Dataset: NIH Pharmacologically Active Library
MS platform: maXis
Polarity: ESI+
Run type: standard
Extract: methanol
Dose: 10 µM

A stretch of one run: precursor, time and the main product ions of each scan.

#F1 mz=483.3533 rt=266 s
strong (>30%): 425.2261 459.1909
medium (5-30%): 138.0867 163.1023 175.1201 189.1329 212.1187 255.1278 291.8255 322.2549 335.1269 347.1157 356.1661 363.8509 378.1223 384.1097 384.6599 423.1855 424.2137 424.8042 425.3376 426.3438 439.2454 440.3222 441.1741 441.2009 443.2315 444.2418 445.1802 447.2079 448.2088 458.1655 459.2072 459.2151 462.2516 477.2150

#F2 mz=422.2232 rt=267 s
strong (>30%): 107.0874 117.0766 127.0551 144.0849 147.0255 157.1031 169.0992 171.1180 183.1209 197.1332 198.1334 211.1113 215.0521 221.1300 225.1260 227.1392 236.1472 247.1347 248.1323 263.1810 285.2804 291.1638 303.2141 309.1754 321.2232 339.2320 340.2342 367.2281 385.2354 406.1623 422.2194
medium (5-30%): 179.1126 221.1034 242.1216 274.1894 413.2100

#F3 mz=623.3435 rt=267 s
strong (>30%): 422.2211 422.7223 423.2159 425.2277
medium (5-30%): 222.0474 222.1068 223.0896 225.1163 244.1631 249.1613 273.1687 288.7771 298.2458 322.2373 324.2089 327.2009 339.2323 400.2198 400.2430 413.2262 415.7343 421.7171 423.7223 425.3174 426.2376 431.2318 431.7302 440.2290 441.1905 441.2268 459.2113 460.2136 461.2639 471.1824 477.2204 499.2243

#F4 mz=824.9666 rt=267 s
strong (>30%): 425.2307
medium (5-30%): 422.2199 422.7212 426.2332
weak (<5%): 423.2261 427.2356

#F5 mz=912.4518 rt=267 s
strong (>30%): 425.2303 426.2320 447.2116 510.2054 511.2120
medium (5-30%): 65.0141 102.0420 107.9688 194.2029 321.1735 325.1341 339.1050 387.1042 400.1260 427.2335 428.2449 435.7322 448.2236 491.1945 505.2279 507.1594 510.4306 512.2151 512.2228 522.6937 530.1599 656.7789 657.7995 678.3038 680.3217 682.3166 700.2916 722.8013 811.1093 849.4156 870.9020

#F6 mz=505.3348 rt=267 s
strong (>30%): 425.2308 426.2239 459.1950 505.3281
medium (5-30%): 125.9917 127.0080 155.0130 159.1261 195.1193 205.8667 228.1178 291.1801 296.9136 304.1245 324.0691 337.3956 371.3532 389.1191 403.0855 403.1375 405.1537 408.2085 417.6967 423.1741 424.1853 426.2661 427.2158 441.1892 443.2467 444.2865 447.2301 448.1839 457.3398 460.2258 468.1630 483.1817

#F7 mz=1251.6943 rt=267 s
strong (>30%): 425.2294 447.2120 849.4543
medium (5-30%): 213.9461 282.1159 416.9202 424.8537 426.2294 441.2042 443.2317 445.2015 448.2127 450.2255 591.5099 620.2554 622.5276 652.2996 653.3151 685.2884 699.8913 740.1392 828.4669 843.4171 844.4502 845.4432 846.4599 847.4448 850.4867 852.4870 864.3478 867.4929 964.0927 973.3971 1011.0806 1043.3827 1117.3540

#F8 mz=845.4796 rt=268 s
strong (>30%): 406.2766 425.2209 426.2506 441.1967 442.1928 443.2448 447.2161 459.2065 687.1392
medium (5-30%): 173.1190 213.0359 275.0733 286.1753 314.1640 339.2553 371.1845 380.1960 391.0099 395.3352 427.2368 439.1497 448.2007 459.7008 583.6461 644.8124 647.1032 701.7723 709.7881 714.7599 717.7908 728.2963 775.4094 793.4083 808.0115 843.4349 843.4884

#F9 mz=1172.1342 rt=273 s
strong (>30%): 251.1232
medium (5-30%): 52.0056 133.9829 142.9397 171.0019 183.1782 187.8653 227.0491 249.1503 250.1669 250.9460 251.0847 251.8074 252.1277 253.1262 361.3388 383.2371 460.8028 495.0268 641.8239 696.8098 697.8294 734.6973 763.1827 790.6308 800.7025 815.2247 817.9946 833.2809 839.9819 917.3854 944.0125 945.0165 954.8645 1104.9221
weak (<5%): 688.1315

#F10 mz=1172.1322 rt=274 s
strong (>30%): 251.1236
medium (5-30%): 156.9619 179.0267 209.8294 250.1457 250.1835 250.2150 252.1233 408.0238 434.8355 506.6876 625.8646 666.9483 680.0937 734.3519 739.7498 745.8522 762.3579 803.8141 827.6484 827.8947 865.9230 880.7744 884.0380 910.8861 926.8193 934.1776 943.9659 944.0100 944.0583 945.0248 945.9305 1000.8737 1020.1387 1080.7295
weak (<5%): 217.0784

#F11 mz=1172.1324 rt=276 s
strong (>30%): 251.1244
medium (5-30%): 96.0079 129.9860 132.9917 209.8408 232.8556 239.0863 245.8111 250.1734 251.1949 252.1265 252.1345 252.1460 253.9245 265.9635 298.1393 523.7772 539.7762 629.0000 679.2579 692.6964 805.3379 825.7194 829.9800 851.7607 861.7400 875.8074 926.9885 934.0797 943.9830 944.0265 945.9361 946.1136 984.4877 989.9908
weak (<5%): 317.0244

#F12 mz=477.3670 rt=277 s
strong (>30%): 250.1785
medium (5-30%): 112.1017 112.9568 115.0798 130.0813 147.0809 165.8693 181.9705 188.1024 196.8718 248.1882 250.1171 251.1760 252.1262 252.1926 267.8493 269.0852 325.0694 345.0757 355.1265 363.1869 448.2798
weak (<5%): 47.0636 175.0780 252.2526 258.8032 284.1552 428.1005 475.3127

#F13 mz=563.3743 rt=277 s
strong (>30%): 563.3754
medium (5-30%): 152.9901 218.0498 219.0650 233.8862 250.1761 251.1159 270.1310 277.1468 277.1733 278.7661 281.9352 284.9577 291.1188 292.1146 298.2285 330.8869 335.7596 356.9329 369.1815 395.4300 440.0885 442.9741 444.3114 513.7768 530.3016 541.3817 541.6550 551.4587 552.3051
weak (<5%): 251.2169 259.1491 341.0501 366.2047 389.3389 559.4800

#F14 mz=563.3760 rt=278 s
strong (>30%): 563.3740
medium (5-30%): 250.2054 442.5012 528.5114 553.7283
weak (<5%): 131.0046 155.0601 194.1142 237.0841 251.1777 256.8667 261.8573 264.1393 269.1964 282.1352 284.1521 310.1589 319.1081 320.8954 332.2207 333.2155 346.6638 358.1261 370.9583 376.0395 379.4396 388.9661 396.3014 404.1812 407.1235 426.1305 487.3205 489.2116 493.8227 507.5703 512.5282

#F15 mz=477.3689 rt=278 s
strong (>30%): 250.1774
medium (5-30%): 70.9868 104.8680 110.9751 119.9754 121.0219 147.0810 171.9400 179.9706 188.1107 196.0239 224.1280 226.0963 234.1056 251.1769 253.2115 254.1244 291.2480 302.1632 323.1812 331.2202 341.1896 368.8759 369.8666 376.4023 384.8047 387.1704 391.1437 408.8119 457.2845 475.2987 475.3303
weak (<5%): 251.9147 361.2666 384.8320 414.1006

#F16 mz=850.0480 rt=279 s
strong (>30%): 133.9805 159.0784 175.8796 249.7869 250.1739 343.1855 347.2198 378.8467 409.9999 410.8588 440.9785 499.9184 514.7249 514.8062 545.4464 557.7633 596.9146 599.8845 629.8739 633.3503 643.7105 645.7623 675.9681 802.7532 807.9982 809.0212 830.3471
medium (5-30%): 295.8481 392.2388 411.9649 543.9599 575.9448 620.7711 676.9517 774.2460 818.6885

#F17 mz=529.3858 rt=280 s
strong (>30%): 95.0859 96.0314 123.1179 140.1461 141.1559 232.8892 321.8803 336.0701 342.2637 375.3337 459.9743 482.3822 482.4268
medium (5-30%): 107.9641 188.8896 212.1650 236.1291 305.1670 306.8625 327.0860 336.1102 341.2380 342.3161 343.2597 344.2684 400.0149 423.8823 425.1782 433.1854 434.8065 483.3440 483.3876 484.3640 503.0877

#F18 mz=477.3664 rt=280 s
strong (>30%): 250.1767
medium (5-30%): 93.0667 128.0555 158.0510 180.0802 196.1016 197.1207 218.9032 234.1819 239.0281 239.1512 247.1142 249.1395 251.1478 251.1794 264.1621 265.1593 276.0548 282.1529 284.0416 297.1574 313.2090 317.1204 323.2208 342.2425 353.9764 381.2603 395.9451 401.7922 419.1586 422.0649 429.2796 475.2886 475.3350
weak (<5%): 235.0507

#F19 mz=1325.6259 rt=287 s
strong (>30%): 457.2000
medium (5-30%): 458.2025 475.2095 476.2115
weak (<5%): 437.1932 459.2047 891.4018

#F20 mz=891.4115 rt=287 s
strong (>30%): 457.1996 458.2015
medium (5-30%): 437.1953 475.2077 476.2135
weak (<5%): 171.0798 316.1155 361.1909 422.1711 457.8043 459.2012 477.2122 833.5501

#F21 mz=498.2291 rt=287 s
strong (>30%): 457.1987 458.2021 475.2151
medium (5-30%): 76.0007 86.0592 99.1218 114.1296 147.0856 171.0797 179.0852 223.1134 235.0383 235.0779 237.1269 239.1391 240.0875 241.0723 257.8532 275.1459 289.0951 309.2026 325.1520 351.0949 351.1265 367.1005 384.2621 417.1396 419.1827 437.1872 438.1978 439.1956 442.1913 455.1875 456.9822 459.1962 476.2054

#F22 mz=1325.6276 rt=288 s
strong (>30%): 457.2002
medium (5-30%): 458.2021 475.2094
weak (<5%): 437.1913 459.2038 476.2126 891.4128

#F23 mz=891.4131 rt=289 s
strong (>30%): 457.1994
medium (5-30%): 437.1904 458.2011 475.2100
weak (<5%): 459.2053 476.2140

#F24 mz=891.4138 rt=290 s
strong (>30%): 457.1976 458.2018
medium (5-30%): 437.1934 438.1936 453.2246 454.2285 459.2051 471.2357 472.2415 475.2074 476.2141 477.2101
weak (<5%): 107.0869 145.1826 236.1104 239.1441 240.9795 242.9671 292.8294 319.1754 338.1965 389.8574 409.1136 413.2398 424.9643 425.7852 439.2085 440.1943 441.0660 457.7029 457.8619 473.2226 563.2147 632.7890 863.3588 888.0182

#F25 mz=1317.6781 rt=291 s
strong (>30%): 453.2244 454.2241 457.1977
medium (5-30%): 455.2286 458.2055 459.2079 471.2326 472.2373 475.2098 476.2117
weak (<5%): 77.9617 171.0772 437.1961 456.2307 473.2361 881.4650 883.4601 884.4866

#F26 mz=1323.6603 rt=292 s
strong (>30%): 454.2295 457.1974 458.2050 475.2095
medium (5-30%): 159.0909 171.0839 205.8610 214.0712 236.1716 237.1239 240.1400 265.1494 297.1434 309.1746 321.0843 347.1567 395.0819 401.1498 417.0867 437.1958 455.2820 469.0591 469.1926 471.1693 472.2543 474.1420 476.2061 616.7805 640.8151 682.7637 683.3358 760.3748 829.3435 867.3872 882.4639 1002.4288

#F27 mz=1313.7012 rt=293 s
strong (>30%): 453.2238
medium (5-30%): 454.2274 455.2286 471.2355
weak (<5%): 457.1961 458.1953 472.2360 880.4460 880.9508 881.4609

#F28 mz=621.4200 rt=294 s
strong (>30%): 621.4162
weak (<5%): 131.0547 165.0706 170.0194 173.1007 195.1110 255.1089 267.1691 292.3462 294.2208 321.6517 331.1949 341.2452 346.1193 352.1176 368.2264 370.1040 373.2081 376.9625 392.8934 400.1022 433.3757 451.3031 469.9088 491.9183 507.2745 544.8887 545.3999 549.2880 563.3933 573.1921 580.0311 585.9612 610.7897 617.2355 619.2199

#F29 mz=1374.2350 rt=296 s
strong (>30%): 453.2257 791.5934 887.8827 943.9931 944.9921 945.0417
medium (5-30%): 453.3690 454.2245 471.2271 509.8914 519.7404 601.4213 665.0479 715.7664 737.8077 767.7473 828.5934 837.0366 887.1949 892.1578 913.4949 922.0267 936.5881 944.0889 944.8229 946.9714 947.8352 987.0816 989.3027 997.9604 1006.0372 1119.0984 1121.5632 1166.7817 1218.4454 1230.1240

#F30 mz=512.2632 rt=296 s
strong (>30%): 109.1003 122.1038 163.1076 163.9882 177.1357 182.0942 224.9247 227.1420 275.0603 290.9290 293.1670 294.1015 298.1325 299.0577 301.1194 323.1849 365.7977 369.1437 380.8406 398.3765 401.0385 440.2267 451.3245 453.2249 454.2382 471.2736
medium (5-30%): 187.1430 190.9220

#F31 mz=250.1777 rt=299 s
strong (>30%): 106.0665 248.2388
medium (5-30%): 74.9374 107.0685 143.0683 147.0715 149.1206 162.1326 176.0804 176.1465 177.1601 191.1642 192.1671 197.0257 204.1757 206.1898

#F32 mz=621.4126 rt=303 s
strong (>30%): 619.3923
medium (5-30%): 123.1618 141.8211 197.0005 199.1180 211.1664 212.9343 236.9402 243.1288 245.9423 268.9876 309.0524 333.2628 338.1237 343.1378 347.0383 350.9125 357.1326 379.1724 389.1862 390.3414 393.8647 399.2231 406.3210 413.0485 417.3411 429.2342 439.2418 447.2703 506.6563 532.0867 542.8607 546.0697 546.4372 573.5259 600.3529

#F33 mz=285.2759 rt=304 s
strong (>30%): 143.0735 172.1148
medium (5-30%): 115.0502 117.0678 142.0625 144.0819 150.8732 156.0731 157.0917 167.0773 168.0799 169.0814 170.1000 171.1061 180.0757 181.0883 182.1025 194.0395 194.0950 196.0743 196.1105 199.0901 199.1378 205.1166 209.1066 210.1237 212.1423 222.1130 224.1374 225.1040 226.1653 279.9075 283.2171

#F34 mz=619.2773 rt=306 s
strong (>30%): 302.1159 332.1235 333.1297
medium (5-30%): 108.9009 160.0717 172.1124 177.0404 187.0805 197.1123 205.2107 225.9020 226.1618 227.1961 244.1727 253.1420 259.1303 270.1424 286.1218 288.1274 298.1258 300.1050 303.1162 305.1218 308.6817 317.8084 333.9064 334.1302 350.1041 350.1421 353.2056 359.1667 363.1912 381.0622 381.2099 563.2486 617.2607

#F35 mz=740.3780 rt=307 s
strong (>30%): 172.1134 263.1398 266.1462 300.1285 453.2271 539.2523
medium (5-30%): 142.0369 144.8712 158.0985 161.8644 173.1222 175.1308 183.0489 210.1236 214.1537 224.2805 226.1548 244.1636 263.7255 267.1542 275.0471 282.1140 319.1409 344.1150 348.1181 372.1723 379.0507 453.1529 454.2291 495.2747 513.2885 514.2872 525.2772 540.2546 569.2759 682.2078

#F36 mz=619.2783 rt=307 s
strong (>30%): 288.1349 302.1155 303.1130 332.1230
medium (5-30%): 148.0772 153.1429 184.0736 222.9560 224.9158 226.1626 244.1726 254.7817 262.1280 268.1395 278.1055 290.7932 299.0302 303.1467 304.1293 306.0576 306.1451 307.1484 331.2204 333.1328 333.2010 337.1034 349.0843 363.1342 379.1956 451.4767 452.2763 456.6508 507.2138 522.3345 525.2543 543.2177

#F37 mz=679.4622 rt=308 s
strong (>30%): 679.4602
medium (5-30%): 437.2024
weak (<5%): 158.0984 178.0771 217.1632 239.1140 248.1726 273.1588 274.1794 295.1945 371.1575 376.0740 430.1786 438.1784 442.3586 444.1227 450.0776 485.2751 487.3203 494.8756 507.9424 511.2536 580.3089 583.7324 602.1873 619.9627 630.8730 641.1778 650.7636 657.0032 664.3802 670.4784 674.8747 676.3197 677.7024 677.9460

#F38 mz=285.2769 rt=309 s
strong (>30%): 117.0705 130.0859 143.0754 144.0813 156.0828 158.8324 172.1137 181.0937 194.0975 197.1232 228.1388 240.1060 258.1313
medium (5-30%): 108.8613 123.9913 130.1313 132.0134 134.9821 157.0928 167.0711 170.1491 182.0994 189.1549 191.1446 196.9109 205.0650 210.1322 211.0968 212.1391 216.0999 224.1044 224.1429 231.9150 244.9411 250.8669 252.1578

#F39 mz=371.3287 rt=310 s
strong (>30%): 117.0568 145.1011 183.1645 192.9124 202.1229 248.1286 266.9022 268.2644 268.3120 269.2662 281.1071 281.1671 282.6910 285.9631 288.9224 311.1584 313.2156 326.2007 327.1252 327.2151 329.1333 354.2381
medium (5-30%): 138.1265 172.8833 187.0666 245.0127 271.1820
weak (<5%): 292.0738

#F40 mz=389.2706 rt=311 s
strong (>30%): 76.0181 79.0126 95.0859 105.0714 107.0829 115.0565 134.0727 136.1455 143.0814 145.1001 147.1159 149.0205 150.0845 151.1250 159.1262 161.1311 165.1218 167.0867 169.1020 182.1089 193.0951 198.8906 200.1585 213.1708 219.1418 227.1780 241.1590 265.1917 267.0261 283.0562 301.1989 325.2484 326.2599 330.2286 332.0612 354.2535
